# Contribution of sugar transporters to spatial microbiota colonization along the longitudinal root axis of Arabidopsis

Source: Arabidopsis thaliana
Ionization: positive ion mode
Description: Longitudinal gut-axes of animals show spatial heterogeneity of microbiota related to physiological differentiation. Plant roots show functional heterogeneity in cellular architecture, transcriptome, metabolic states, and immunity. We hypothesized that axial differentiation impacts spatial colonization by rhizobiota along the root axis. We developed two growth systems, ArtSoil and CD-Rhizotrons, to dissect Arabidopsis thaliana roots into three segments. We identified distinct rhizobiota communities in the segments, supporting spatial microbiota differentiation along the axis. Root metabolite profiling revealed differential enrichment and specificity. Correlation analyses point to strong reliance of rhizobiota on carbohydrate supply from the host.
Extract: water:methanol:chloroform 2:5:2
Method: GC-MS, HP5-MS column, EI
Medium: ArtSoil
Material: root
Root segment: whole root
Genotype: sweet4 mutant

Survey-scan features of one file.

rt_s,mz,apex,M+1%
1206,171.0,1.8e3,-
1206,170.0,1.8e3,-
1206,117.0,7.9e3,-
1206,313.2,6.7e3,35
1206,213.1,4.4e3,22
1206,98.1,4.1e3,-
1206,70.0,3.8e3,-
1206,143.0,3.6e3,-
1206,139.1,2.9e3,-
1206,109.1,2.8e3,-
1206,84.0,2.7e3,-
1206,173.1,2.5e3,-
1206,172.0,2.4e3,-
1206,469.4,2.2e3,28
1206,129.0,8.8e3,-
1206,201.1,8.7e3,21
1206,111.1,7.3e3,-
1206,83.1,6.1e3,-
1206,329.2,5.7e3,-
1206,71.1,5.7e3,-
1206,132.0,5.1e3,-
1206,97.0,5.0e3,-
1206,247.1,3.5e3,20
1206,113.0,3.3e3,-
1206,112.1,3.1e3,-
1206,157.0,2.7e3,-
1206,215.1,2.5e3,-
1206,330.2,2.2e3,-
1206,228.1,1.6e3,-
1206,154.1,1.5e3,-
1206,328.1,1.4e3,-
1206,125.0,1.4e3,-
1206,121.0,1.3e3,-
1206,204.1,8.9e3,-
1206,185.1,4.7e3,-
1206,85.1,4.1e3,-
1206,99.0,2.8e3,-
1206,110.0,1.6e3,-
1206,206.0,1.6e3,-
1206,137.0,1.4e3,-
